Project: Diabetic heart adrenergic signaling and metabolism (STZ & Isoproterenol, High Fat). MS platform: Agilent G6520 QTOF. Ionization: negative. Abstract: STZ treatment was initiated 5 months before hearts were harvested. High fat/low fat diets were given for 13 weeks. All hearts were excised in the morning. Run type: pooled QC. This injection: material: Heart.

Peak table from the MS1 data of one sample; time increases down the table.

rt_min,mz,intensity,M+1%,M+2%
11.10,453.166,2.2e3,33,-
11.10,558.347,1.5e3,-,-
11.10,154.939,1.5e3,-,-
11.10,336.006,1.2e3,-,-
11.10,420.080,1.1e3,-,-
11.12,632.236,1.1e3,-,-
11.12,327.221,1.0e3,-,-
11.12,824.482,9.7e2,-,-
11.13,303.059,9.5e2,-,-
11.17,239.105,3.6e3,-,-
11.17,217.109,2.0e3,-,-
11.17,405.144,1.3e3,-,-
11.18,198.952,8.7e2,-,-
11.18,413.074,8.4e2,-,-
11.20,410.810,8.6e2,-,-
11.23,207.967,2.0e3,-,-
11.23,701.172,1.2e3,27,29
11.25,187.983,1.3e3,-,-
11.25,255.971,1.1e3,-,-
11.27,185.986,3.3e3,-,-
11.28,111.012,1.2e3,-,-
11.28,519.093,8.4e2,-,-
11.30,240.871,1.1e3,-,-
11.30,152.989,8.3e2,-,-
11.32,450.079,1.1e3,-,-
11.35,307.100,1.2e3,-,-
11.35,470.089,9.6e2,-,-
11.37,443.119,9.6e2,-,-
11.42,468.089,1.4e3,-,-
11.42,519.098,8.5e2,-,-
11.42,180.998,8.5e2,-,-
11.43,451.076,3.6e3,-,-
11.45,307.095,1.6e3,-,-
11.45,421.212,1.4e3,-,-
11.47,173.019,1.3e3,-,-
11.47,635.189,1.1e3,-,-
11.48,790.513,8.4e2,-,-
11.52,443.115,1.2e3,-,-
11.53,219.093,8.8e2,-,-
11.55,146.039,2.2e3,-,-
11.55,864.545,1.3e3,59,-
11.55,738.486,9.9e2,40,-
11.57,452.079,9.2e2,-,-
11.58,103.035,4.3e3,-,-
11.60,231.054,2.3e3,-,-
11.60,136.885,8.5e2,-,-
11.62,256.226,1.5e3,-,-
11.62,818.537,1.3e3,-,-
11.62,178.052,1.2e3,-,-
11.62,195.803,1.1e3,-,-
11.62,789.503,1.1e3,-,-
11.63,195.078,2.0e3,-,-
11.63,204.078,1.5e3,-,-
11.65,147.059,3.8e3,-,-
11.65,391.053,9.7e2,-,-
11.65,284.257,8.8e2,-,-
11.65,232.913,8.5e2,-,-
11.67,893.583,4.6e3,-,-
11.67,174.098,1.9e3,-,-
11.67,233.046,1.6e3,-,-
11.67,971.479,1.3e3,66,34
11.67,203.060,1.1e3,-,-
11.68,762.484,3.8e3,-,-
11.68,247.033,1.5e3,-,-
11.68,230.001,1.2e3,-,-
11.68,252.054,1.1e3,-,-
11.70,519.093,1.3e3,36,-
11.70,409.067,8.6e2,-,-
11.72,187.064,4.2e3,-,-
11.72,485.232,1.2e3,-,-
11.73,442.122,9.1e2,-,-
11.77,763.487,2.0e3,-,-
11.77,197.799,1.1e3,-,-
11.77,248.961,9.0e2,-,-
11.78,894.568,4.1e3,46,-
11.81,189.079,1.9e3,-,-
11.81,199.064,1.0e3,-,-
11.83,105.014,9.8e2,-,-
11.85,109.019,8.3e2,-,-
11.86,789.512,8.6e2,-,-
11.88,172.999,4.2e3,-,-
11.88,230.957,1.1e3,-,-
11.90,325.025,1.2e3,-,-
11.90,230.961,8.7e2,-,-
11.91,188.971,2.0e3,-,-
11.91,208.976,1.8e3,-,-
11.91,230.140,1.1e3,-,-
11.93,247.061,1.3e3,-,-
11.93,181.101,9.4e2,-,-
11.95,788.499,1.9e3,-,-
11.96,283.047,1.7e3,-,-
11.96,110.066,1.3e3,-,-
11.96,180.935,8.7e2,-,-
11.98,211.056,8.6e2,-,-
11.98,327.219,8.3e2,-,-
11.98,790.513,8.3e2,-,-
12.01,263.043,9.5e2,-,-
12.05,461.736,1.3e3,-,-
12.06,923.479,2.7e3,56,20
12.06,262.862,1.3e3,-,-
